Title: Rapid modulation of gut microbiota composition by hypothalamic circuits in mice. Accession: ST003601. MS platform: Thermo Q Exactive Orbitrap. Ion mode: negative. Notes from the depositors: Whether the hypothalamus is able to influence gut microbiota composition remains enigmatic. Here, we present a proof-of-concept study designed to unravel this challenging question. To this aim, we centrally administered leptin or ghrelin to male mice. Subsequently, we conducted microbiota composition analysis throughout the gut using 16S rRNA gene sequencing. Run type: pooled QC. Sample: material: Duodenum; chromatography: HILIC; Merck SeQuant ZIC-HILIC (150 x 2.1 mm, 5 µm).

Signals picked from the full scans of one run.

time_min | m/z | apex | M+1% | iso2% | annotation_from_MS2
10.34 | 235.9539 | 1.7e6 | - | - |
10.34 | 254.9817 | 1.5e6 | 8 | 4 |
10.34 | 208.9352 | 1.4e6 | - | - |
10.34 | 185.0229 | 1.3e6 | - | - |
10.34 | 98.9499 | 8.1e5 | - | - |
10.34 | 210.9323 | 5.9e5 | - | - |
10.44 | 80.9753 | 5.8e6 | - | - |
10.44 | 82.9724 | 2.1e6 | - | - |
10.44 | 117.0207 | 1.6e6 | - | - |
10.50 | 91.0044 | 1.9e8 | - | - |
10.50 | 366.0801 | 1.7e6 | - | - |
10.55 | 206.1040 | 1.3e6 | 8 | - |
10.60 | 217.1199 | 5.9e5 | - | - |
10.66 | 91.0044 | 2.0e8 | - | - |
10.66 | 128.0367 | 6.6e6 | 6 | - |
10.87 | 296.8822 | 4.5e6 | - | - |
10.87 | 380.8437 | 1.8e6 | - | - |
10.92 | 91.0043 | 2.0e8 | 2 | - |
10.92 | 128.9609 | 9.5e7 | 2 | 7 |
10.92 | 212.9215 | 4.9e6 | 3 | 14 |
10.92 | 291.9299 | 1.5e6 | - | - |
10.92 | 298.8802 | 1.0e6 | - | - |
10.97 | 124.0086 | 1.0e8 | 2 | 5 |
10.97 | 207.9694 | 9.5e6 | - | - |
11.08 | 387.1144 | 2.4e6 | - | - |
11.13 | 118.0523 | 3.2e7 | 4 | - |
11.13 | 61.9882 | 4.8e6 | - | - |
11.13 | 91.0014 | 1.6e6 | - | - |
11.13 | 126.9372 | 6.7e5 | - | - |
11.13 | 140.9873 | 6.6e5 | - | - |
11.13 | 404.1046 | 6.4e5 | - | - |
11.13 | 172.9588 | 6.0e5 | - | - |
11.19 | 133.0155 | 6.0e6 | - | - |
11.19 | 92.0076 | 4.8e6 | - | - |
11.19 | 123.0627 | 4.0e6 | - | - |
11.19 | 231.9319 | 2.2e6 | - | - |
11.19 | 146.9670 | 1.4e6 | - | - |
11.19 | 203.0293 | 1.3e6 | - | - |
11.19 | 135.0321 | 8.1e5 | - | - |
11.19 | 218.9638 | 7.6e5 | - | - | C3H7O7S2-
11.29 | 130.0635 | 4.5e7 | 4 | - |
11.29 | 88.0411 | 9.7e6 | 4 | - |
11.29 | 245.0432 | 5.0e6 | - | - | C6H14O8P-
11.29 | 176.0686 | 1.1e6 | - | - |
11.29 | 198.0503 | 1.0e6 | - | - |
11.40 | 159.0786 | 1.0e6 | 6 | - |
11.45 | 61.9883 | 3.7e6 | - | - |
11.45 | 146.9672 | 3.4e6 | - | - |
11.45 | 108.0136 | 1.2e6 | - | - |
11.51 | 245.9842 | 1.2e6 | - | - |
11.51 | 214.0339 | 8.9e5 | - | - |
11.56 | 91.0044 | 2.0e8 | - | - |
11.56 | 147.0504 | 2.2e6 | - | - |
11.56 | 93.0086 | 2.2e6 | - | - |
11.56 | 152.0608 | 9.5e5 | - | - |
11.56 | 134.0189 | 5.9e5 | - | - |
11.62 | 306.0766 | 2.0e7 | 10 | - |
11.62 | 128.0367 | 5.3e6 | - | - |
11.62 | 328.0584 | 1.1e6 | - | - |
11.67 | 225.0621 | 1.8e6 | 7 | - |
11.67 | 387.1145 | 9.6e5 | - | - |
11.78 | 112.9870 | 1.6e8 | 2 | 1 |
11.78 | 180.9741 | 3.1e7 | 3 | 1 |
11.78 | 248.9606 | 2.7e7 | 4 | 1 |
11.78 | 316.9482 | 1.6e7 | 6 | - |
11.78 | 384.9355 | 8.6e6 | 7 | - |
11.78 | 452.9226 | 4.8e6 | 9 | - |
11.78 | 520.9093 | 2.6e6 | - | - |
11.78 | 588.8979 | 1.6e6 | - | - |
11.78 | 656.8858 | 8.9e5 | - | - |
11.83 | 145.0631 | 3.6e6 | - | - |
11.83 | 213.0499 | 1.4e6 | - | - |
11.83 | 112.9825 | 7.8e5 | - | - |
11.83 | 281.0366 | 6.1e5 | - | - |
11.99 | 129.9770 | 1.6e6 | - | - |
12.05 | 91.0044 | 2.0e8 | 2 | - |
12.05 | 131.0475 | 4.2e6 | - | - |
12.05 | 104.0364 | 2.6e6 | - | - |
12.05 | 189.0138 | 1.3e6 | - | - |
12.05 | 172.0238 | 1.1e6 | - | - |
12.05 | 199.0344 | 6.3e5 | - | - |
12.10 | 132.0315 | 3.4e6 | 4 | - |
12.15 | 61.9883 | 3.5e6 | - | - |
12.15 | 112.0530 | 1.3e6 | - | - |
12.15 | 171.0075 | 6.1e5 | - | - |
12.21 | 146.9672 | 5.6e6 | - | - |
12.37 | 91.0044 | 1.9e8 | 2 | 1 |
12.42 | 146.9672 | 7.5e6 | - | - |
12.47 | 91.0044 | 2.0e8 | 2 | 1 |
12.47 | 128.0367 | 3.3e6 | - | - |
12.53 | 61.9884 | 4.6e6 | - | - |
12.58 | 174.0894 | 3.1e6 | - | - |
12.58 | 131.0839 | 6.9e5 | - | - |
12.64 | 61.9883 | 5.3e6 | - | - |
12.74 | 214.0494 | 1.5e7 | 5 | - |
12.74 | 282.0359 | 8.5e5 | - | - |
12.96 | 61.9883 | 6.2e6 | - | - |
13.01 | 91.0018 | 1.6e6 | - | - |
13.18 | 61.9883 | 6.5e6 | - | - |
13.18 | 235.9539 | 1.0e6 | - | - |
